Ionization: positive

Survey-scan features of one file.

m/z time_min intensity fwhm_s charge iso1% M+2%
596.597 16.30 6.7e1 6 - - -
406.332 16.30 6.0e1 6 - - -
755.696 16.30 1.2e1 3 - - -
607.590 16.30 5.9e1 5 - - -
536.515 16.30 5.8e1 4 - - -
577.540 16.30 5.4e1 9 - - -
658.625 16.30 4.9e1 4 - - -
718.716 16.30 2.9e1 6 - - -
141.982 16.30 2.8e1 8 - - -
514.527 16.30 1.9e1 4 - - -
145.953 16.30 1.8e1 8 - - -
605.581 16.31 6.2e1 7 - - -
631.592 16.31 5.0e1 10 - - -
569.581 16.31 3.2e1 4 - - -
597.612 16.31 2.9e1 8 - - -
380.339 16.31 2.7e1 7 - - -
500.512 16.31 1.9e1 5 - - -
186.982 16.31 1.7e1 8 - - -
453.780 16.31 1.3e1 5 - - -
772.735 16.31 1.2e1 5 - - -
607.296 16.32 6.9e1 3 1 50 -
581.584 16.32 5.1e1 7 - - -
614.558 16.32 4.5e1 6 - - -
520.481 16.32 3.3e1 12 - - -
670.619 16.32 3.3e1 6 - - -
494.458 16.32 3.3e1 8 - - -
525.513 16.32 3.1e1 5 - - -
663.653 16.32 3.1e1 3 - - -
657.609 16.32 2.6e1 4 - - -
744.704 16.32 2.0e1 5 - - -
182.960 16.32 1.7e1 4 - - -
632.602 16.33 6.9e1 22 - - -
601.542 16.33 3.9e1 6 - - -
558.491 16.33 3.0e1 2 - - -
663.462 16.33 2.9e1 15 - - -
756.741 16.33 1.3e1 5 - - -
510.499 16.34 4.7e1 12 - - -
539.520 16.34 3.6e1 5 - - -
512.519 16.34 3.5e1 10 - - -
673.617 16.34 3.0e1 8 - - -
616.577 16.35 6.0e1 11 - - -
631.581 16.35 4.1e1 7 - - -
575.527 16.35 3.5e1 14 - - -
140.995 16.35 2.5e1 9 - - -
136.024 16.35 2.3e1 5 - - -
613.586 16.35 2.3e1 4 - - -
610.617 16.35 6.9e1 24 1 43 -
650.642 16.35 6.1e1 4 - - -
538.526 16.35 5.8e1 4 - - -
537.512 16.35 4.6e1 10 - - -
182.192 16.35 4.2e1 5 - - -
728.683 16.35 2.9e1 5 - - -
527.537 16.35 2.3e1 7 - - -
391.288 16.35 2.1e1 9 - - -
624.635 16.36 6.7e1 22 - - -
678.683 16.36 6.1e1 6 - - -
619.576 16.36 5.6e1 4 - - -
706.682 16.36 3.3e1 3 - - -
556.581 16.36 2.8e1 5 - - -
724.678 16.36 2.3e1 5 - - -
223.985 16.36 2.0e1 9 - - -
729.637 16.36 1.6e1 3 - - -
659.617 16.37 4.5e1 5 - - -
672.632 16.37 3.7e1 6 - - -
600.528 16.37 3.7e1 4 - - -
570.477 16.37 3.0e1 5 - - -
605.574 16.38 6.0e1 17 - - -
658.610 16.38 5.4e1 5 - - -
686.636 16.38 3.5e1 4 - - -
709.655 16.38 3.0e1 5 - - -
102.090 16.38 1.4e1 3 - - -
569.465 16.38 1.4e1 5 - - -
644.599 16.39 5.6e1 8 - - -
524.523 16.39 4.5e1 8 - - -
635.614 16.39 4.5e1 8 - - -
589.552 16.39 4.1e1 5 - - -
546.498 16.39 3.5e1 18 - - -
687.645 16.39 3.3e1 7 - - -
734.700 16.39 3.0e1 5 - - -
438.385 16.39 1.9e1 7 - - -
149.022 16.39 1.3e1 3 - - -
550.529 16.40 7.1e1 11 - - -
538.535 16.40 5.4e1 4 - - -
690.670 16.40 5.3e1 7 - - -
649.632 16.40 5.3e1 7 - - -
700.645 16.40 4.3e1 10 - - -
603.555 16.40 4.3e1 6 - - -
509.469 16.40 2.3e1 3 - - -
355.280 16.40 1.2e1 5 - - -
630.598 16.41 5.4e1 5 - - -
650.657 16.41 5.1e1 3 - - -
563.528 16.41 4.9e1 3 - - -
526.529 16.41 4.4e1 40 - - -
615.547 16.41 3.9e1 7 - - -
631.593 16.41 3.7e1 4 - - -
561.517 16.41 3.4e1 4 - - -
357.263 16.41 3.2e1 15 - - -
102.128 16.41 2.8e1 11 - - -
625.537 16.41 2.1e1 7 - - -
492.440 16.41 2.1e1 4 - - -
572.511 16.41 3.6e1 3 - - -
732.704 16.41 2.2e1 4 - - -
742.707 16.41 1.9e1 6 - - -
581.575 16.42 6.1e1 26 - - -
664.663 16.42 5.8e1 8 - - -
647.628 16.42 4.1e1 5 - - -
539.535 16.42 3.8e1 5 - - -
510.492 16.42 3.8e1 6 - - -
722.395 16.42 2.6e1 3 - - -
170.100 16.42 1.7e1 11 - - -
731.709 16.42 1.6e1 6 - - -
495.454 16.42 1.5e1 5 - - -
721.377 16.43 5.0e1 4 - - -
659.627 16.43 3.8e1 3 - - -
675.644 16.43 3.5e1 6 - - -
542.560 16.43 2.8e1 5 - - -
832.651 16.43 2.7e1 4 - - -
112.518 16.43 1.2e1 6 - - -
588.544 16.44 5.8e1 4 - - -
619.585 16.44 5.1e1 4 - - -
336.322 16.44 4.9e1 7 - - -
663.643 16.44 4.8e1 9 - - -
704.678 16.44 4.1e1 5 - - -
560.506 16.44 3.8e1 6 - - -
537.501 16.44 3.6e1 5 - - -
496.480 16.44 3.2e1 7 - - -
445.331 16.44 2.9e1 8 - - -
685.636 16.44 2.7e1 4 - - -
500.518 16.44 1.8e1 8 - - -
788.598 16.45 3.8e1 4 - - -
562.519 16.46 5.5e1 6 - - -
653.657 16.46 4.2e1 3 - - -
143.962 16.46 4.2e1 5 - - -
498.493 16.46 3.4e1 3 - - -
684.630 16.46 2.6e1 8 - - -
557.457 16.46 1.9e1 4 - - -
789.611 16.46 1.8e1 3 - - -
554.569 16.46 6.4e1 5 - - -
650.641 16.46 6.0e1 4 - - -
637.626 16.46 4.6e1 7 - - -
548.512 16.46 4.3e1 3 - - -
146.982 16.46 4.3e1 22 - - -
600.532 16.46 4.2e1 4 - - -
702.668 16.46 3.8e1 7 - - -
665.682 16.46 2.7e1 3 - - -
518.464 16.46 2.5e1 3 - - -
424.369 16.46 1.9e1 4 - - -
493.459 16.46 1.7e1 4 - - -
650.652 16.47 5.6e1 8 - - -
567.562 16.47 5.1e1 12 - - -
587.524 16.47 3.9e1 9 - - -
744.573 16.47 3.2e1 3 1 62 -
531.451 16.47 3.1e1 5 - - -
103.957 16.47 2.7e1 18 - - -
559.487 16.47 2.7e1 5 - - -
729.647 16.47 2.1e1 6 - - -
674.643 16.48 5.2e1 20 - - -
642.590 16.48 3.9e1 5 - - -
512.512 16.48 3.7e1 7 - - -
666.672 16.48 3.6e1 2 - - -
506.477 16.48 2.0e1 5 - - -
111.519 16.48 1.7e1 9 - - -
145.958 16.48 1.7e1 5 - - -
595.588 16.49 5.0e1 6 - - -
617.563 16.49 4.9e1 4 - - -
602.566 16.49 4.4e1 4 - - -
689.650 16.49 3.6e1 6 - - -
535.500 16.49 3.4e1 6 - - -
749.539 16.49 3.2e1 3 - - -
487.371 16.49 2.8e1 10 - - -
143.958 16.49 2.5e1 7 - - -
751.540 16.49 2.0e1 2 - - -
597.627 16.49 1.6e1 3 - - -
927.260 16.49 1.5e1 5 - - -
408.354 16.49 1.5e1 4 - - -
645.599 16.50 4.4e1 10 - - -
665.670 16.50 3.3e1 3 - - -
357.270 16.50 3.2e1 6 - - -
466.414 16.50 2.2e1 3 - - -
273.165 16.50 1.8e1 4 - - -
602.556 16.51 4.9e1 8 - - -
661.630 16.51 4.3e1 15 - - -
730.701 16.51 3.3e1 4 - - -
573.507 16.51 3.2e1 8 - - -
533.492 16.51 2.9e1 5 - - -
690.673 16.52 5.3e1 4 - - -
523.497 16.52 3.1e1 5 - - -
748.736 16.52 1.8e1 7 - - -
708.510 16.52 1.5e1 3 - - -
564.539 16.52 7.2e1 13 - - -
590.551 16.52 6.9e1 4 - - -
607.589 16.52 5.8e1 21 - - -
664.675 16.52 4.9e1 3 - - -
628.549 16.52 3.7e1 3 - - -
673.633 16.52 3.3e1 5 - - -
671.605 16.52 3.3e1 6 - - -
736.720 16.52 2.7e1 8 - - -
407.345 16.52 1.9e1 6 - - -
662.646 16.53 6.6e1 7 - - -
644.610 16.53 5.5e1 6 - - -
633.611 16.53 4.5e1 11 - - -
553.543 16.53 3.9e1 12 - - -
577.544 16.53 3.8e1 5 - - -
714.663 16.53 3.2e1 6 - - -
698.654 16.53 3.1e1 8 - - -
410.346 16.53 1.3e1 10 - - -
636.634 16.54 6.8e1 13 - - -
646.618 16.54 6.7e1 16 - - -
649.636 16.54 5.5e1 5 - - -
182.190 16.54 5.2e1 22 - - -
574.532 16.54 4.7e1 4 - - -
611.182 16.54 3.6e1 10 1 61 -
597.606 16.54 2.7e1 2 - - -
397.322 16.54 2.2e1 4 - - -
184.988 16.54 2.1e1 3 - - -
609.607 16.55 4.5e1 4 - - -
677.660 16.55 3.5e1 7 - - -
561.506 16.55 3.4e1 5 - - -
558.495 16.55 2.7e1 4 - - -
217.103 16.55 2.6e1 13 - - -
380.328 16.55 1.7e1 4 - - -
568.580 16.56 6.0e1 4 - - -
406.330 16.56 5.2e1 19 - - -
659.606 16.56 4.5e1 2 - - -
716.693 16.56 3.3e1 7 - - -
671.618 16.56 3.0e1 11 - - -
611.194 16.56 2.6e1 6 - - -
443.338 16.56 2.6e1 9 - - -
712.642 16.56 2.6e1 8 - - -
542.569 16.56 2.2e1 5 - - -
482.464 16.56 1.9e1 4 - - -
250.177 16.56 1.6e1 9 - - -
666.667 16.57 5.6e1 7 - - -
603.548 16.57 4.4e1 11 - - -
496.472 16.57 3.0e1 7 - - -
440.363 16.57 2.8e1 5 - - -
634.613 16.57 7.1e1 7 - - -
551.528 16.57 5.6e1 7 - - -
619.586 16.57 5.6e1 8 - - -
600.531 16.57 4.6e1 6 - - -
563.530 16.57 4.2e1 7 - - -
560.520 16.57 3.9e1 4 - - -
598.635 16.57 3.4e1 3 - - -
702.674 16.57 3.4e1 6 - - -
535.499 16.57 3.2e1 5 - - -
523.507 16.57 3.1e1 4 - - -
445.321 16.57 2.8e1 8 - - -
543.455 16.57 2.6e1 7 - - -
713.657 16.57 2.4e1 4 - - -
514.528 16.57 1.6e1 7 - - -
610.189 16.58 5.2e1 3 - - -
631.589 16.58 4.8e1 5 - - -
581.586 16.58 4.6e1 7 - - -
642.587 16.58 3.5e1 3 - - -
748.711 16.58 3.4e1 6 - - -
673.617 16.58 3.1e1 6 - - -
557.468 16.58 2.7e1 7 - - -
513.514 16.58 1.4e1 4 - - -
613.154 16.58 1.2e1 5 - - -
525.519 16.59 3.5e1 7 - - -
549.501 16.59 3.5e1 3 - - -
103.956 16.59 3.4e1 15 - - -
399.299 16.59 2.7e1 6 - - -
313.241 16.59 2.5e1 3 - - -
512.415 16.59 2.0e1 5 - - -
638.214 16.59 1.9e1 11 - - -
621.603 16.60 5.5e1 13 - - -
545.485 16.60 2.2e1 5 - - -
112.087 16.60 1.2e1 4 - - -
577.535 16.61 4.8e1 5 - - -
651.636 16.61 4.2e1 4 - - -
528.421 16.61 2.7e1 12 - - -
184.985 16.61 2.6e1 6 - - -
170.095 16.61 1.6e1 5 - - -
552.542 16.62 6.5e1 8 - - -
562.532 16.62 5.8e1 16 - - -
579.558 16.62 5.8e1 6 - - -
688.661 16.62 4.1e1 16 - - -
704.702 16.62 3.6e1 6 - - -
692.690 16.62 3.5e1 4 - - -
532.486 16.62 2.6e1 9 - - -
509.477 16.62 2.2e1 8 - - -
105.957 16.62 1.6e1 8 - - -
660.632 16.63 5.9e1 5 - - -
678.666 16.63 5.2e1 15 - - -
338.343 16.63 5.1e1 8 - - -
642.581 16.63 3.9e1 3 - - -
424.373 16.63 2.2e1 5 - - -
503.411 16.63 1.6e1 5 - - -
676.658 16.63 5.4e1 13 - - -
658.624 16.63 5.4e1 13 - - -
645.596 16.63 4.7e1 4 - - -
643.585 16.63 3.7e1 4 - - -
569.572 16.63 3.3e1 8 - - -
570.466 16.63 2.7e1 4 - - -
724.659 16.63 2.6e1 3 - - -
491.422 16.63 2.2e1 7 - - -
618.595 16.64 6.6e1 8 - - -
674.642 16.64 4.1e1 5 - - -
651.647 16.64 3.4e1 3 - - -
510.483 16.64 3.2e1 3 - - -
341.268 16.64 2.1e1 6 - - -
538.529 16.65 5.4e1 2 - - -
616.565 16.65 5.3e1 4 - - -
750.527 16.65 2.1e1 3 - - -
552.551 16.66 6.4e1 4 - - -
587.525 16.66 3.6e1 4 - - -
575.538 16.66 3.1e1 6 - - -
555.562 16.66 2.6e1 4 - - -
535.492 16.66 2.6e1 3 - - -
581.584 16.67 4.7e1 7 - - -
559.500 16.67 2.7e1 4 - - -
492.450 16.67 1.4e1 6 - - -
690.666 16.68 5.4e1 3 - - -
399.309 16.68 3.6e1 7 - - -
528.548 16.68 1.8e1 5 - - -
475.389 16.68 1.4e1 6 - - -
578.569 16.68 7.3e1 5 - - -
615.545 16.68 4.7e1 5 - - -
614.568 16.68 4.1e1 5 - - -
616.573 16.69 5.7e1 4 - - -
635.621 16.69 5.6e1 5 - - -
581.570 16.69 5.0e1 8 - - -
401.287 16.69 3.8e1 9 - - -
553.551 16.69 3.6e1 5 - - -
102.090 16.69 2.2e1 3 - - -
752.704 16.69 1.8e1 3 - - -
783.582 16.70 5.1e1 3 1 72 -
697.663 16.70 2.9e1 6 - - -
385.295 16.70 2.7e1 4 - - -
564.550 16.71 6.1e1 8 - - -
548.505 16.71 4.3e1 5 - - -
559.491 16.71 3.2e1 8 - - -
683.624 16.71 2.7e1 4 - - -
407.336 16.71 2.0e1 3 - - -
609.612 16.72 4.3e1 6 - - -
575.516 16.72 4.1e1 3 - - -
657.597 16.72 3.4e1 7 - - -
653.570 16.72 2.0e1 4 - - -
650.637 16.73 6.9e1 6 - - -
661.637 16.73 4.4e1 5 - - -
567.561 16.73 4.4e1 15 - - -
574.525 16.73 4.1e1 10 - - -
667.603 16.73 3.2e1 6 - - -
102.085 16.73 2.8e1 4 - - -
758.723 16.73 2.0e1 10 - - -
466.433 16.73 1.6e1 4 - - -
124.089 16.73 1.2e1 5 - - -
642.590 16.74 4.9e1 10 - - -
673.632 16.74 3.8e1 9 - - -
697.650 16.74 2.9e1 5 - - -
584.503 16.74 2.2e1 3 - - -
619.594 16.74 6.2e1 11 - - -
524.517 16.74 5.3e1 4 - - -
551.526 16.74 4.4e1 8 - - -
535.492 16.74 4.1e1 10 - - -
445.320 16.74 3.9e1 6 - - -
496.469 16.74 3.1e1 6 - - -
570.604 16.74 2.8e1 4 - - -
664.659 16.75 6.2e1 21 1 54 -
577.544 16.75 4.8e1 7 - - -
615.560 16.75 3.3e1 5 - - -
585.502 16.75 2.8e1 4 - - -
555.559 16.75 2.0e1 4 - - -
733.550 16.75 1.5e1 4 - - -
561.517 16.76 4.6e1 3 - - -
663.637 16.76 4.4e1 3 - - -
747.711 16.76 1.7e1 6 - - -
468.381 16.76 1.7e1 6 - - -
618.594 16.77 6.8e1 8 - - -
644.605 16.77 5.6e1 11 - - -
684.636 16.77 3.8e1 3 - - -
573.501 16.77 3.7e1 4 - - -
659.618 16.77 3.5e1 7 - - -
687.644 16.77 3.5e1 6 - - -
648.629 16.78 6.8e1 4 - - -
646.616 16.78 6.2e1 10 - - -
591.563 16.78 5.6e1 9 - - -
658.612 16.78 4.9e1 3 - - -
520.481 16.78 2.9e1 8 - - -
313.236 16.78 2.8e1 6 - - -
519.461 16.78 2.3e1 5 - - -
605.573 16.79 5.8e1 2 - - -
690.668 16.79 5.2e1 6 - - -
553.545 16.79 4.5e1 9 - - -
560.511 16.79 3.4e1 13 - - -
545.470 16.79 3.3e1 7 - - -
539.522 16.79 3.1e1 9 - - -
555.567 16.79 2.4e1 4 - - -
507.459 16.79 2.3e1 8 - - -
380.335 16.79 2.1e1 7 - - -
480.448 16.79 2.0e1 6 - - -
528.547 16.79 2.0e1 7 - - -
629.557 16.79 3.6e1 5 - - -
700.660 16.79 3.5e1 4 - - -
519.469 16.79 2.3e1 5 - - -
614.559 16.80 4.7e1 5 - - -
663.463 16.80 3.6e1 5 - - -
671.616 16.80 3.3e1 16 - - -
112.088 16.80 1.7e1 10 - - -
